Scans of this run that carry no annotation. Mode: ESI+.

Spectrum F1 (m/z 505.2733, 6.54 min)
81.0747 8
95.0930 8
121.1021 11
123.1166 11
131.0864 12
143.0858 11
144.0071 14
144.0860 8
145.0980 9
162.0228 37
171.1157 11
173.1339 12
179.0466 65
189.0953 10
204.1031 8
211.1470 9
227.1756 9
265.1376 8
289.1873 9
296.1877 8
355.2630 9
410.2305 11
426.3080 7
450.5000 7
485.1888 7
485.3022 7
487.2792 10
487.3397 10
487.3965 7
491.2725 9
502.2318 10
502.3326 13
502.3695 9
503.3338 36
503.3670 25
505.2731 100

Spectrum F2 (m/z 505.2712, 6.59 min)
76.0213 7
91.0556 6
93.0710 7
95.0873 6
110.0720 4
116.0177 6
117.0667 9
119.0848 4
121.1026 8
123.1166 6
129.0700 5
131.0835 10
133.1021 6
135.1206 5
143.0809 6
144.0106 6
155.0858 4
157.0991 5
162.0205 56
171.1139 9
173.1307 7
179.0474 49
199.1012 5
203.1132 5
271.1668 4
339.2138 5
364.1470 4
373.1984 4
387.2619 4
389.2714 4
491.2490 4
502.3293 5
503.2779 8
503.3259 7
503.3680 9
505.2720 100

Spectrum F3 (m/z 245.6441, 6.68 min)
83.0860 49
95.0860 32
101.0584 37
108.0895 71
119.0845 31
124.0877 61
133.0971 71
146.1021 47
147.1147 41
152.0596 51
156.9922 54
159.1153 44
162.0863 47
163.1428 34
171.0322 41
176.0914 53
177.0798 39
186.1047 46
191.0981 44
198.1045 51
201.1583 32
204.1104 54
214.0683 56
218.1291 100
225.1300 68
226.1463 32
233.1302 58
234.1363 90
235.1356 42
239.0960 39
243.1422 76

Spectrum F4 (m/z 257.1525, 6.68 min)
81.0695 9
93.0688 11
95.0846 8
143.0529 11
147.1187 9
150.0654 7
157.0669 8
170.0729 8
171.0861 10
177.0838 14
178.0928 14
184.0891 13
185.0431 8
188.0736 8
188.0957 14
189.0411 8
191.0974 8
197.0986 12
198.1052 9
207.1300 7
216.1241 9
224.1239 7
225.0935 7
225.1304 62
234.1349 92
235.1360 19
237.1377 33
243.1408 26
246.1430 100
251.0924 8
255.1465 25

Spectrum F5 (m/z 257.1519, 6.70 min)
93.0715 6
107.0857 4
121.0982 4
131.0839 4
137.0553 6
170.0756 15
177.0883 4
184.0940 7
197.0954 5
198.1089 6
203.0562 6
207.1254 8
215.1156 5
216.1277 12
221.0842 5
225.1313 66
227.1240 5
233.1259 17
234.1353 100
237.1385 12
239.9397 5
243.1396 12
246.1452 41
253.1088 6
255.1502 11

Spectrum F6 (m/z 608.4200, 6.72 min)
121.0995 6
123.0782 4
135.1200 5
147.1146 9
149.1292 11
161.1311 7
165.1249 5
203.1830 5
215.1778 5
221.1537 5
235.1676 6
243.2085 6
275.1976 5
339.2652 6
357.2786 100
358.2811 24
395.2229 17
413.2385 33
414.2402 20
429.2404 7
431.2470 31
432.2495 7
447.2389 15
449.2586 35
450.2607 14
465.2522 6
467.2724 15
468.2756 12
590.9048 4
598.4183 5
599.4115 12
599.9075 5
600.4165 7
605.3257 7
605.4210 6
608.4161 79

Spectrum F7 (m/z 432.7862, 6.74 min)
119.0825 7
133.1006 6
135.0735 6
147.1177 6
195.1388 6
199.1437 5
207.1385 9
247.1659 8
249.1801 5
273.1567 5
287.2036 6
356.9284 5
357.2757 61
358.2212 6
358.2779 17
395.2244 17
396.2335 9
399.3266 6
403.2639 17
403.7719 19
411.2632 6
411.7689 5
412.2731 100
412.7786 33
413.2379 49
413.3068 8
414.2417 21
415.2446 6
415.2748 6
415.3172 7
421.2768 49
421.7798 26
422.2906 12
423.7738 6
431.2021 5
431.2448 58

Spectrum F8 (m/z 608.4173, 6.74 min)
120.0832 7
135.1149 6
147.1197 9
175.1451 6
187.1531 7
195.0811 5
195.1369 6
215.1799 7
222.1573 5
229.1944 10
247.1650 10
275.1984 11
315.2053 7
335.1112 5
339.2757 6
357.2750 100
358.2803 29
395.2263 17
413.2369 17
421.7773 11
431.2491 52
432.2491 12
439.1895 6
447.2394 12
449.2540 34
450.2617 15
467.2650 34
468.2767 6
587.3350 6
589.3757 11
590.4034 8
600.4258 6
605.3761 13
605.8882 6
606.3622 11
608.4177 78

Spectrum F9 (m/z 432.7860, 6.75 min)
133.1009 25
149.1315 17
161.1346 10
163.1497 10
187.1422 10
221.1533 11
230.1756 9
247.1696 9
261.1790 11
337.1671 11
357.1772 13
357.2792 100
358.2727 19
394.2566 20
395.2242 34
395.2798 12
396.1437 9
396.2398 11
403.2648 18
403.4379 8
403.7781 8
404.2751 10
411.2726 9
412.1978 9
412.2711 84
412.7682 35
413.2365 46
413.2835 14
413.7877 10
414.2376 13
415.3057 10
421.2845 61
421.7820 25
423.7692 8
431.2029 12
431.2463 100

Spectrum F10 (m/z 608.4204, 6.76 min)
109.1034 7
133.1024 9
135.1168 5
161.0623 4
195.1389 5
216.1866 4
221.1500 5
269.1930 4
275.1996 8
291.1566 4
357.2156 5
357.2771 75
358.2816 39
387.2536 5
395.2307 7
396.2222 5
411.2624 7
412.2765 6
413.2318 21
414.2390 4
415.2790 4
417.2296 4
431.2446 30
432.2584 6
447.2502 4
449.2559 27
450.2561 9
453.2211 5
467.2669 16
467.3113 5
468.2768 6
599.4112 10
605.3041 6
605.3588 11
606.4243 5
608.4157 100

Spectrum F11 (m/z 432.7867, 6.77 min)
119.0870 15
121.1013 9
133.0992 8
141.0873 7
147.1185 7
161.1310 7
171.1149 7
175.1487 10
176.1490 6
209.1490 7
221.1574 7
230.1631 7
241.2124 7
313.9297 7
357.2792 100
358.2778 25
369.2486 9
389.2823 6
394.2622 9
395.2244 19
403.2701 64
403.7730 23
404.2551 6
411.2596 9
411.7594 10
412.2698 79
412.7761 39
413.2332 33
413.2728 28
413.7810 10
414.2479 19
415.2012 8
415.2808 9
421.2767 99
421.7800 28
431.2446 63

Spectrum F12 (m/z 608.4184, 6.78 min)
97.1023 7
136.0742 7
137.1344 9
161.1308 10
166.0785 7
189.1245 9
189.1642 9
195.1341 9
203.1820 10
285.2433 8
292.1308 7
301.2160 7
302.1299 10
315.2001 8
333.1703 8
345.2399 7
357.2777 78
358.2842 30
387.1962 11
398.7242 8
412.7727 14
413.2384 19
431.2440 41
432.2494 12
435.2419 8
438.3291 8
449.2555 56
450.2606 28
467.2670 16
571.3588 9
590.2924 8
590.3846 8
599.4122 21
605.3604 27
606.3792 10
608.4180 100

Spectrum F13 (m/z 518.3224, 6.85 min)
104.1079 59
121.0667 13
123.1163 25
161.1299 17
165.1245 17
184.0696 83
186.0253 13
207.1717 18
215.1865 14
224.1361 15
245.1582 16
264.2662 93
282.2715 13
288.1610 13
315.1926 13
395.2298 17
398.3185 19
403.2188 13
413.2338 15
428.2052 13
431.2431 26
432.2523 20
449.2546 55
451.7874 13
463.3836 17
467.2739 25
471.2827 31
474.3164 14
500.3194 17
501.3083 45
503.3399 19
515.3183 49
516.2945 23
516.3347 18
516.3732 24
518.3286 100

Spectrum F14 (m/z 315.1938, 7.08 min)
84.0827 5
93.0700 6
135.0768 5
137.0951 5
145.0597 5
145.0977 5
147.0785 8
171.0820 10
172.0627 4
173.0682 4
184.0748 4
187.1107 38
188.1147 6
189.1235 5
195.1151 6
199.1089 18
205.1166 4
213.1282 13
219.1154 6
227.1410 21
239.1391 5
241.2005 5
246.1175 6
254.1875 5
257.1885 4
269.1833 12
270.1933 7
279.2289 4
290.0321 4
296.1962 5
299.2029 4
304.2716 5
304.3633 5
305.1747 4
313.2752 4
315.1950 100

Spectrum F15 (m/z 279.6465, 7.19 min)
79.0461 30
86.0968 42
97.1038 24
104.1038 48
107.0824 25
115.0557 27
124.9988 65
136.9355 29
150.0992 27
153.8100 39
154.9443 47
158.0412 63
162.9454 50
167.0200 33
167.0425 96
175.0849 28
175.9822 46
176.1183 25
180.9547 31
184.0739 100
184.9467 28
185.0719 28
190.0424 26
192.9496 33
203.1009 28
210.9676 50
216.9704 36
228.9795 74
240.0967 38
256.1597 26
257.1016 44
258.1248 27
269.1527 34
269.9784 26

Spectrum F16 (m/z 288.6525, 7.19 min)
89.0755 33
91.0555 29
104.1066 54
105.0724 46
106.0654 39
107.0800 30
125.0030 37
137.1324 32
156.0616 39
163.1412 37
180.9098 28
180.9564 31
185.0756 34
193.1229 30
198.0878 25
198.9635 30
199.0333 34
211.0835 26
213.0894 31
216.1066 41
235.2109 32
240.0995 100
243.0557 26
252.1241 36
253.1135 43
256.0049 31
259.1536 39
268.1483 41
271.1816 37
278.1324 34
283.1370 34

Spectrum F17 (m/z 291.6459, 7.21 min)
104.1073 87
108.8862 20
112.9902 15
131.0038 28
135.0651 19
136.9315 21
139.0418 17
154.9388 14
163.9373 15
164.0186 33
169.0040 15
184.0228 26
184.0737 100
198.9647 15
200.1185 27
207.0504 20
210.9681 35
214.9587 15
216.9792 30
219.0239 18
223.0300 16
228.9730 23
240.0311 30
240.1099 44
244.1514 17
246.9820 16
258.0414 16
273.2494 14
280.8178 21
283.1403 17

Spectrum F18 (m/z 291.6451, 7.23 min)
98.9764 16
104.1068 65
105.0741 15
119.0856 16
124.9938 23
139.0344 14
141.1448 14
148.1131 16
167.0439 16
183.0326 18
183.1433 13
184.0728 100
190.9638 22
192.9537 16
198.9631 28
202.1653 18
210.9718 14
226.0157 23
227.0542 16
240.1000 29
254.9949 21
256.1531 13
258.0410 19
263.1156 15
280.1013 13
281.1610 15
283.1165 18
283.1415 28

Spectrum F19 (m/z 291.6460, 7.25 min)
79.0539 20
91.0548 25
93.0691 19
95.0461 19
104.1073 69
113.9974 25
142.9973 19
154.9405 20
158.0410 25
161.1018 33
167.0426 20
170.0266 25
173.0903 27
180.9549 21
183.0277 25
183.0839 23
184.0693 100
186.0789 28
189.1507 21
191.1405 25
194.1170 19
210.9658 32
234.8883 32
240.0264 19
255.0037 22
255.2339 19
258.0341 26
258.7499 23
260.1193 35
267.0840 25
283.7234 44
286.1929 25

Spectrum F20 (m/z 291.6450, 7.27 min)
79.0528 53
110.0760 80
119.0854 69
133.1025 41
140.9246 59
141.0967 43
181.0213 51
182.1268 86
184.0568 73
184.0729 100
190.9621 78
198.9657 73
201.1259 55
203.1377 45
207.1674 49
213.1486 51
217.1142 75
219.0821 63
225.0429 43
227.1790 53
228.9726 59
240.0667 47
244.1255 61
253.2308 37
256.1369 94
261.1158 39
270.1425 51
272.0573 39
275.1544 39
275.1969 37
276.0527 37
285.7057 67
290.1342 39

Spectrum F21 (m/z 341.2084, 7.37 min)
76.0476 4
83.0882 5
88.0773 18
90.0551 4
97.0992 10
106.0494 4
119.9250 5
132.0991 5
186.0883 4
197.0351 4
200.0434 6
210.9595 6
213.1580 5
215.1550 6
224.1398 5
228.9740 4
247.0583 4
251.1244 5
252.0674 4
252.2690 13
254.2826 5
264.2688 13
265.2565 10
277.2162 5
282.2769 94
293.1483 5
294.1444 5
299.8316 4
300.2383 4
300.2872 100
323.1942 9
324.1951 5
325.2872 4
326.3066 6
329.1823 5
341.2054 18

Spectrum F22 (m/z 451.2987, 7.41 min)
142.0248 2
155.0094 4
179.0506 3
198.0482 2
216.0623 4
239.2353 3
282.2778 15
313.2724 100
314.2759 14
393.2424 4
436.2812 20
437.2834 2

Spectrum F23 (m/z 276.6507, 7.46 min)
81.0693 72
104.0967 92
110.0078 52
123.0767 62
131.0055 65
132.0883 65
151.0945 60
159.1196 70
161.0954 45
180.9514 50
184.0730 100
189.9485 58
192.9546 45
199.0273 65
204.1436 65
210.9701 45
213.9587 55
216.9768 45
224.0917 45
231.1282 75
232.9444 58
234.9431 62
239.2376 55
244.0313 62
257.2643 65
259.1098 67
260.2479 45
263.0715 47
263.1361 75
266.9920 52
267.8241 90
269.3268 60
273.3148 60

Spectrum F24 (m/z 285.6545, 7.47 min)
95.0875 15
104.1076 17
108.0926 16
112.9906 28
118.9216 34
130.9979 16
158.0392 15
162.9175 17
162.9462 28
165.0378 22
176.9655 17
184.0715 100
185.0734 60
224.0940 17
228.9831 24
238.1162 18
244.0224 16
254.1485 26
265.1221 22
267.8229 17
268.3015 23
274.9063 25
276.3122 16
276.8573 19
276.8801 36
277.1528 95

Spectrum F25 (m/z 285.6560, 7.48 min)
99.0826 22
104.1072 43
112.9885 20
113.0730 15
118.9210 17
131.0016 14
136.9306 38
154.9438 13
158.0400 17
162.9441 17
167.0262 12
167.0470 13
184.0730 100
198.9626 22
210.9622 23
216.9779 17
218.9859 12
224.1247 13
228.9729 31
240.0985 15
249.1841 13
258.0418 14
263.1076 13
267.8559 17
277.1241 18
277.1494 67
277.2327 25
278.2692 13
280.9347 15
281.9631 13

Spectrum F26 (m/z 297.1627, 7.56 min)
81.0653 37
84.0770 50
95.0840 42
109.1014 31
113.9641 42
125.1287 40
128.1539 44
147.1148 50
166.2024 42
222.9303 39
230.1215 69
237.1504 31
237.2126 39
240.2427 34
252.1479 76
255.2338 60
264.1190 73
265.1627 71
267.8299 60
273.1079 47
277.1578 53
279.1732 53
281.1877 34
285.0921 45
286.1613 100
287.1329 44
295.2236 37

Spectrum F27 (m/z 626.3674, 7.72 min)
109.0302 4
121.1006 4
130.1045 4
142.0738 4
152.0683 4
155.0089 14
162.1155 4
199.1014 6
205.1587 4
243.0264 4
246.0422 4
268.0269 4
268.0544 5
286.0644 51
287.0751 7
292.2976 26
293.2991 10
295.2287 4
310.3122 16
311.3137 4
351.1654 4
383.2073 5
391.2806 6
457.2203 4
465.2488 4
499.8076 5
522.3507 4
532.3350 4
534.3134 18
542.3192 7
543.3242 4
575.3218 4
608.3467 8
623.3239 4
623.3834 5
626.3679 100

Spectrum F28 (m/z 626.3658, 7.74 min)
81.0712 4
106.0631 5
109.1003 5
140.0689 9
155.0115 7
163.1120 5
187.1495 5
190.9408 4
191.1135 4
213.1622 4
229.0442 4
234.9724 10
243.0252 8
268.0616 5
286.0668 51
287.0703 5
292.3006 23
293.3080 7
297.2318 5
313.2774 4
384.1760 4
427.3513 4
430.7944 4
439.3094 4
500.7349 4
534.3165 23
541.7302 5
543.3334 4
575.4197 5
589.3719 4
608.3418 8
623.2939 8
623.4158 12
624.3434 4
624.3922 5
626.3604 100

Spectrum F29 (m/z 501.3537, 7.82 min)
109.1022 3
126.0211 2
157.1012 2
184.0746 2
191.0456 2
205.0874 2
211.0826 3
212.1292 3
216.1667 2
223.9798 3
269.2055 3
277.2177 5
299.1994 3
313.2690 4
331.2199 5
341.6989 4
357.2809 3
377.2661 3
421.2885 3
429.3278 3
443.2588 4
447.2399 3
459.2584 7
463.3435 3
468.3364 4
469.2827 2
475.1543 2
475.2112 3
480.3482 2
485.3440 3
498.2837 3
498.3172 3
499.3048 10
499.3732 5
499.7910 3
501.3524 100

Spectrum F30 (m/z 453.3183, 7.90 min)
107.0517 3
112.0434 2
115.0432 4
117.0597 3
119.0883 4
155.0088 2
158.1029 3
173.0205 3
191.1086 3
224.1668 5
225.0964 5
243.1739 3
245.0043 3
253.0659 3
269.1859 3
272.1303 3
282.2833 5
297.2990 3
352.3386 2
364.3293 3
386.2733 3
392.2904 4
404.7009 3
404.8327 3
405.2302 3
413.7235 3
415.3900 3
416.2553 3
432.2426 2
441.7842 3
450.2943 7
451.0399 3
451.2364 3
451.2717 5
451.3499 4
453.3167 100

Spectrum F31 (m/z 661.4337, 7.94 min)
149.1288 3
155.0091 5
183.1465 4
229.1142 2
229.1525 100
230.1548 13
317.2008 2
339.2881 14
389.1862 5
390.1844 3
391.1879 2
446.3219 2
641.4018 3
659.3948 3
661.4354 32

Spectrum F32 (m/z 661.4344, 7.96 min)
121.0992 3
139.0536 2
155.0070 3
180.1005 3
203.9013 2
229.1531 100
230.1546 9
234.9877 2
247.0554 2
257.1902 2
259.1717 3
285.1461 3
305.1371 2
337.2786 2
339.2857 10
367.2885 3
389.1935 4
407.2917 2
457.3228 2
457.3731 3
515.6982 2
641.4156 2
659.3554 2
661.4338 31

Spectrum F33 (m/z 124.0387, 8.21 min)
113.9560 3
124.0390 100

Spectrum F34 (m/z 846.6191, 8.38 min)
104.1071 11
146.9798 2
341.3048 5
487.2787 33
488.2844 7
546.3529 100
547.3562 27
548.3586 5

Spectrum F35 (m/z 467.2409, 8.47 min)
75.0455 3
105.0472 3
135.1244 3
136.0832 3
149.0954 12
149.1304 6
155.0072 10
166.0865 3
184.0749 3
193.1562 3
201.1616 3
207.1472 3
209.1488 3
213.1292 4
229.0555 3
235.1692 4
281.1371 3
294.3235 4
299.2555 3
325.3078 3
332.6745 3
338.3132 4
339.2216 4
379.2437 3
387.7776 3
395.1985 3
396.7580 4
402.2751 3
425.3051 6
429.3442 4
431.3478 3
447.3539 4
450.3181 4
465.2915 6
465.3243 5
467.2374 100

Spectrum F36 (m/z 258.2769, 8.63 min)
131.0035 8
149.0130 9
171.1211 10
181.0488 14
199.1358 24
203.0700 5
207.0844 6
223.1335 10
224.0975 11
229.0870 13
234.1382 12
236.1541 8
239.1474 11
245.1707 23
258.2769 100

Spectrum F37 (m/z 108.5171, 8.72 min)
87.0056 14
96.0108 14
97.5128 9
98.5121 100

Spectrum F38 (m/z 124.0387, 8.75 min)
105.0442 4
124.0392 100

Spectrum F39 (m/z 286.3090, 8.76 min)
83.0399 12
91.0490 18
98.9723 6
117.0861 17
125.0910 8
133.9692 7
140.9955 11
173.0338 11
176.1001 17
205.1908 16
212.1438 9
220.9299 11
223.0973 15
227.0904 9
237.0884 9
244.1194 12
246.9926 9
249.2577 18
264.2796 19
267.1870 6
278.1726 15
286.3096 100

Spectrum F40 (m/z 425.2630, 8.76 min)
85.0305 8
107.0851 5
111.0792 5
121.0482 5
121.1013 6
122.1026 6
139.1080 5
161.0954 5
161.1330 8
165.0853 7
166.1741 6
187.1457 8
192.0931 6
199.0916 9
201.1680 6
212.0639 7
215.1868 8
230.1235 5
243.2180 7
247.0785 7
267.2134 6
269.1874 6
282.2729 6
355.2159 11
359.1057 5
369.3510 9
373.2284 6
387.3722 6
405.3259 6
406.6860 8
409.2885 6
415.2950 5
416.6966 6
423.2621 8
423.3017 7
425.2673 100

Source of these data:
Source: Mus musculus
Mass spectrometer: maXis
Preparation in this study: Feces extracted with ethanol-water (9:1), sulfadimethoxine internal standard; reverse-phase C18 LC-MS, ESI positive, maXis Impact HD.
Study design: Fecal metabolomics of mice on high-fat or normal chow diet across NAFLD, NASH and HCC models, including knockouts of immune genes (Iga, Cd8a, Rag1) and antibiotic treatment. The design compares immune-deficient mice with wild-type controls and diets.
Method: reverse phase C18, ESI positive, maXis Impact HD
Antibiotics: none
Time: 5 months
Material: feces
Health: FVB, NASH driven HCC, no IgA
Treatment: high-fat diet
Genotype: Iga knockout
Strain: FVB
Extract: ethanol-water (9:1)
Dataset: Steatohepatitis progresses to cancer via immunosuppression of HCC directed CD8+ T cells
